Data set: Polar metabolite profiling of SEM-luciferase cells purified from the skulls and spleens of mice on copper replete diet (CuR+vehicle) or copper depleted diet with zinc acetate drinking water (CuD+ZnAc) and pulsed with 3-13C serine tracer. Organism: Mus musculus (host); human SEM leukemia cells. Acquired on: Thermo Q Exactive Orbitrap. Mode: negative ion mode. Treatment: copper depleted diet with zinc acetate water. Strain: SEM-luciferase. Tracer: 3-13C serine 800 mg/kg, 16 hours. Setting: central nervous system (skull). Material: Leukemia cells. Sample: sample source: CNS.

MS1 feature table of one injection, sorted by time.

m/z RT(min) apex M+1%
153.991 9.98 4.2e5 -
394.033 9.98 2.9e5 -
235.046 9.98 2.3e5 -
133.009 10.00 1.4e6 -
294.984 10.00 3.4e5 -
154.051 10.00 3.1e5 -
270.987 10.02 1.0e6 -
125.025 10.02 7.9e5 -
239.078 10.02 6.0e5 -
320.076 10.02 5.5e5 -
336.063 10.02 5.0e5 -
133.003 10.02 2.5e5 -
217.017 10.02 2.1e5 -
318.016 10.04 9.7e5 -
133.055 10.04 5.8e5 -
133.006 10.04 5.0e5 -
154.063 10.04 3.3e5 -
199.171 10.04 3.2e5 -
197.913 10.04 3.1e5 -
152.996 10.04 3.0e5 -
124.023 10.04 2.7e5 -
342.058 10.04 2.7e5 -
217.031 10.04 2.4e5 -
289.038 10.04 2.1e5 -
319.012 10.06 3.7e6 11
161.046 10.06 3.1e6 10
332.032 10.06 2.5e6 -
222.063 10.06 7.5e5 -
141.020 10.06 7.0e5 -
230.992 10.06 4.7e5 -
238.977 10.06 2.9e5 -
423.079 10.06 2.7e5 -
229.036 10.06 2.3e5 -
100.012 10.06 2.3e5 -
171.103 10.06 1.8e5 -
350.042 10.08 1.3e6 -
309.047 10.08 1.0e6 -
252.974 10.08 9.3e5 -
299.016 10.08 8.0e5 -
159.011 10.08 5.9e5 -
293.052 10.08 4.0e5 -
247.027 10.08 3.0e5 -
379.070 10.08 2.4e5 -
738.987 10.08 2.3e5 -
365.054 10.08 2.3e5 -
241.036 10.08 2.3e5 -
199.025 10.08 2.1e5 -
185.969 10.08 2.0e5 -
217.990 10.08 1.9e5 -
441.070 10.08 1.8e5 -
221.061 10.10 2.4e6 -
314.021 10.10 5.1e5 -
465.070 10.10 4.4e5 -
119.017 10.10 4.1e5 -
174.962 10.10 1.5e5 -
297.154 10.12 3.9e6 14
303.037 10.12 1.7e6 21
265.148 10.12 6.5e5 -
373.023 10.12 5.5e5 -
284.268 10.12 5.4e5 -
269.213 10.12 5.3e5 -
499.202 10.12 5.1e5 -
172.002 10.12 4.3e5 -
226.182 10.12 3.9e5 -
201.039 10.12 3.9e5 -
337.331 10.12 2.7e5 -
490.485 10.12 2.6e5 -
459.906 10.12 1.7e5 -
170.994 10.14 2.6e6 11
133.010 10.14 2.1e6 -
315.017 10.14 2.0e6 12
133.010 10.14 1.9e6 -
308.992 10.14 6.7e5 -
318.036 10.14 5.6e5 -
259.046 10.14 4.8e5 -
301.021 10.14 2.9e5 -
321.064 10.14 2.6e5 -
190.012 10.14 2.3e5 -
307.031 10.16 1.6e6 16
178.992 10.16 5.2e5 -
568.983 10.16 4.7e5 -
662.991 10.16 4.1e5 -
641.010 10.16 3.7e5 -
481.065 10.16 2.9e5 -
684.053 10.16 2.2e5 -
316.037 10.18 1.3e6 -
543.031 10.18 8.6e5 -
265.057 10.18 8.1e5 -
257.031 10.18 6.0e5 -
85.004 10.18 5.8e5 -
565.014 10.18 4.8e5 -
225.062 10.18 4.0e5 -
272.475 10.18 3.8e5 -
391.090 10.18 3.3e5 -
263.041 10.18 3.1e5 -
891.118 10.18 2.9e5 -
294.180 10.18 2.5e5 -
145.062 10.18 2.4e5 -
200.998 10.18 1.8e5 -
323.063 10.20 3.5e6 12
250.972 10.20 1.6e6 25
480.983 10.20 1.3e6 -
467.036 10.20 1.1e6 -
461.058 10.20 6.6e5 -
629.138 10.20 6.4e5 -
222.023 10.20 5.0e5 -
600.930 10.20 4.7e5 -
136.950 10.20 4.0e5 -
251.971 10.20 3.6e5 -
407.065 10.20 2.7e5 -
112.041 10.20 2.7e5 -
182.013 10.20 2.4e5 -
365.037 10.21 2.9e6 15
502.952 10.21 1.7e6 25
343.008 10.21 5.3e5 -
213.041 10.21 3.1e5 -
345.024 10.21 2.4e5 -
150.980 10.21 2.4e5 -
348.027 10.23 3.0e6 -
157.015 10.23 9.6e5 -
564.965 10.23 8.7e5 -
361.021 10.23 8.5e5 -
401.017 10.23 5.5e5 -
197.974 10.23 5.3e5 -
382.551 10.23 4.8e5 -
299.961 10.23 4.1e5 -
195.030 10.23 3.6e5 -
426.043 10.23 3.4e5 -
198.005 10.23 3.4e5 -
184.062 10.23 2.8e5 -
131.024 10.23 2.3e5 -
136.004 10.23 2.3e5 -
380.053 10.23 2.2e5 -
154.948 10.23 2.2e5 -
214.985 10.23 1.9e5 -
163.062 10.23 1.8e5 -
294.084 10.23 1.8e5 -
389.018 10.25 9.0e5 -
380.065 10.25 8.7e5 -
386.017 10.25 5.3e5 -
125.036 10.25 4.7e5 -
351.028 10.25 4.0e5 -
136.962 10.25 3.5e5 -
277.038 10.25 3.4e5 -
379.069 10.25 3.0e5 -
505.065 10.25 2.4e5 -
143.072 10.25 2.3e5 -
467.086 10.25 2.1e5 -
130.999 10.25 1.8e5 -
477.070 10.27 6.3e5 -
405.013 10.27 2.4e5 -
537.055 10.27 2.2e5 -
102.020 10.27 1.6e5 -
203.068 10.29 4.7e5 -
392.017 10.29 3.0e5 -
155.000 10.31 3.3e6 -
152.989 10.31 1.8e6 -
88.988 10.31 1.4e6 -
289.034 10.31 1.3e6 -
459.907 10.31 3.3e5 -
154.051 10.31 3.0e5 -
399.043 10.31 2.3e5 -
101.061 10.31 1.6e5 -
348.957 10.31 1.6e5 -
130.040 10.31 1.5e5 -
153.991 10.33 5.3e5 -
653.078 10.33 4.2e5 -
260.993 10.33 2.6e5 -
164.057 10.33 2.3e5 -
189.041 10.33 2.0e5 -
217.036 10.35 1.5e6 -
197.997 10.35 1.2e6 -
319.044 10.35 9.1e5 -
279.053 10.35 8.4e5 -
135.023 10.35 5.6e5 -
249.062 10.35 4.5e5 -
370.017 10.35 3.1e5 -
328.938 10.35 2.5e5 -
130.051 10.35 2.5e5 -
105.758 10.35 2.4e5 -
130.015 10.35 2.3e5 -
88.988 10.37 1.7e6 -
135.025 10.37 1.5e6 -
326.974 10.37 9.9e5 -
135.037 10.37 7.0e5 -
153.991 10.37 5.2e5 -
134.988 10.37 4.9e5 -
261.026 10.37 3.1e5 -
226.997 10.37 2.9e5 -
198.064 10.37 2.0e5 -
395.029 10.37 1.9e5 -
326.963 10.37 1.7e5 -
174.962 10.37 1.5e5 -
157.012 10.39 1.4e6 -
423.054 10.39 8.4e5 -
493.070 10.39 5.1e5 -
396.972 10.39 4.2e5 -
423.061 10.39 3.5e5 -
310.989 10.39 2.4e5 -
294.180 10.39 2.2e5 -
285.050 10.41 3.1e6 11
228.997 10.41 2.5e6 -
415.038 10.41 1.7e6 16
437.020 10.41 1.6e6 16
72.993 10.41 1.3e6 -
535.038 10.41 1.1e6 -
154.003 10.41 4.2e5 -
246.043 10.41 3.2e5 -
306.052 10.41 3.0e5 -
685.010 10.41 2.9e5 -
115.077 10.41 2.7e5 -
291.037 10.41 2.1e5 -
129.056 10.41 1.9e5 -
155.000 10.43 3.1e6 -
112.052 10.43 2.6e5 -
163.062 10.43 1.8e5 -
103.004 10.45 1.4e6 -
307.048 10.45 9.5e5 -
184.002 10.45 3.6e5 -
267.015 10.45 3.4e5 -
243.063 10.45 2.9e5 -
156.013 10.45 2.8e5 -
135.021 10.45 2.8e5 -
352.042 10.45 2.6e5 -
383.028 10.45 2.6e5 -
80.012 10.45 2.3e5 -
171.030 10.45 2.1e5 -
223.025 10.45 1.8e5 -
379.034 10.46 3.4e6 12
117.019 10.46 2.3e6 -
282.523 10.46 1.8e6 31
795.056 10.46 4.5e5 -
335.044 10.46 3.2e5 -
587.033 10.48 1.1e6 29
378.037 10.48 9.6e5 -
195.051 10.48 5.4e5 -
483.045 10.48 4.6e5 -
89.006 10.48 4.6e5 -
275.014 10.48 4.4e5 -
522.043 10.48 4.1e5 -
311.063 10.48 3.5e5 -
182.976 10.48 2.3e5 -
139.023 10.48 1.9e5 -
225.041 10.48 1.8e5 -
197.978 10.50 1.3e6 -
453.022 10.50 5.9e5 -
533.207 10.50 4.5e5 -
135.071 10.50 3.5e5 -
156.996 10.50 3.0e5 -
197.910 10.50 2.4e5 -
367.989 10.52 5.4e5 -
166.051 10.52 2.5e5 -
154.994 10.52 2.5e5 -
456.994 10.54 1.3e6 14
189.052 10.54 6.0e5 -
365.521 10.54 2.3e5 -
368.009 10.56 1.7e6 23
180.522 10.56 1.5e6 -
602.988 10.56 9.1e5 36
243.015 10.56 8.0e5 -
267.036 10.56 6.9e5 -
380.065 10.56 6.9e5 -
357.971 10.56 5.2e5 -
170.958 10.56 3.2e5 -
460.028 10.56 2.7e5 -
811.491 10.56 2.6e5 114
101.036 10.56 2.0e5 -
155.000 10.58 3.5e6 -
546.504 10.58 3.5e6 46
668.980 10.58 1.7e6 39
282.462 10.58 1.7e6 -
286.478 10.58 1.4e6 -
367.487 10.58 1.2e6 -
289.116 10.58 1.2e6 -
546.972 10.58 1.1e6 -
285.977 10.58 1.0e6 -
781.461 10.58 8.2e5 98
509.946 10.58 4.8e5 -
598.470 10.58 3.9e5 -
164.036 10.58 2.4e5 -
74.994 10.58 2.1e5 -
235.046 10.58 2.0e5 -
107.996 10.58 1.9e5 -
570.966 10.60 3.1e6 30
281.464 10.60 2.9e6 44
735.984 10.60 2.4e6 47
200.994 10.60 8.9e5 -
276.981 10.60 7.8e5 -
744.088 10.60 7.6e5 -
506.021 10.60 3.8e5 -
570.075 10.60 3.7e5 -
833.962 10.60 3.2e5 -
623.949 10.60 2.8e5 -
424.077 10.60 2.7e5 -
189.022 10.60 2.7e5 -
351.492 10.60 2.3e5 -
477.992 10.60 2.0e5 -
175.036 10.62 3.5e6 -
587.981 10.62 1.8e6 29
312.464 10.62 1.7e6 32
563.937 10.62 1.3e6 38
445.006 10.62 8.5e5 60
293.486 10.62 7.6e5 31
260.861 10.62 7.5e5 -
252.491 10.62 6.8e5 -
891.022 10.62 5.3e5 -
567.939 10.62 4.4e5 -
565.963 10.62 4.3e5 64
396.043 10.62 3.9e5 -
362.994 10.62 3.5e5 -
445.065 10.62 3.5e5 -
729.963 10.62 3.4e5 112
410.915 10.62 3.2e5 -
384.034 10.62 2.8e5 -
362.042 10.64 2.6e6 -
576.948 10.64 1.2e6 56
538.950 10.64 9.6e5 43
417.023 10.64 9.1e5 -
631.972 10.64 8.4e5 51
476.991 10.64 8.4e5 56
703.997 10.64 7.1e5 53
371.539 10.64 6.7e5 -
158.926 10.64 6.1e5 -
290.968 10.64 5.3e5 -
792.445 10.64 5.2e5 86
603.967 10.64 4.9e5 -
164.029 10.64 4.6e5 -
476.465 10.64 4.5e5 -
586.012 10.64 4.0e5 -
869.052 10.64 3.8e5 -
247.046 10.64 3.7e5 -
723.915 10.64 3.6e5 -
286.980 10.64 3.0e5 -
500.973 10.64 3.0e5 -
174.013 10.64 2.7e5 -
291.009 10.64 2.6e5 -
766.959 10.64 2.5e5 -
954.993 10.64 2.5e5 -
683.992 10.64 2.3e5 -
465.477 10.66 3.8e6 36
346.057 10.66 3.8e6 -
154.015 10.66 1.8e6 -
311.470 10.66 1.1e6 45
359.990 10.66 1.0e6 -
547.967 10.66 9.3e5 -
442.976 10.66 8.9e5 -
447.993 10.66 8.2e5 30
931.964 10.66 7.8e5 32
211.002 10.66 7.7e5 -
519.191 10.66 4.3e5 -
726.955 10.66 4.2e5 -
282.085 10.66 3.5e5 -
547.222 10.66 3.4e5 -
769.982 10.66 3.4e5 -
580.027 10.66 2.6e5 -
448.006 10.66 2.3e5 -
549.940 10.68 2.3e6 36
309.047 10.68 1.6e6 14
372.004 10.68 1.2e6 -
573.966 10.68 8.6e5 42
424.978 10.68 8.6e5 -
909.995 10.68 6.2e5 -
466.003 10.68 5.4e5 -
647.919 10.68 5.3e5 -
383.048 10.68 4.3e5 -
272.481 10.68 4.3e5 -
280.023 10.68 3.6e5 -
495.081 10.68 2.3e5 -
399.043 10.68 2.1e5 -
95.014 10.68 2.0e5 -
308.979 10.69 1.9e6 -
461.059 10.69 1.0e6 -
353.053 10.69 6.0e5 -
304.983 10.69 5.8e5 -
198.062 10.69 3.1e5 -
135.971 10.69 2.3e5 -
588.009 10.69 2.2e5 -
203.104 10.71 8.7e5 -
272.000 10.71 4.6e5 -
536.070 10.71 4.5e5 -
424.965 10.71 4.4e5 -
449.038 10.71 3.3e5 -
517.998 10.71 3.1e5 -
366.971 10.71 2.9e5 -
254.992 10.71 2.4e5 -
130.087 10.71 2.3e5 -
119.035 10.71 1.7e5 -
106.023 10.71 1.7e5 -
353.010 10.73 1.2e6 -
408.060 10.73 9.0e5 -
347.061 10.73 6.7e5 -
310.989 10.73 2.7e5 -
240.052 10.73 2.6e5 -
196.062 10.73 2.2e5 -
767.251 10.73 2.2e5 -
197.018 10.73 2.0e5 -
281.249 10.73 1.9e5 -
259.023 10.75 1.0e6 -
84.009 10.75 3.2e5 -
281.052 10.75 3.2e5 -
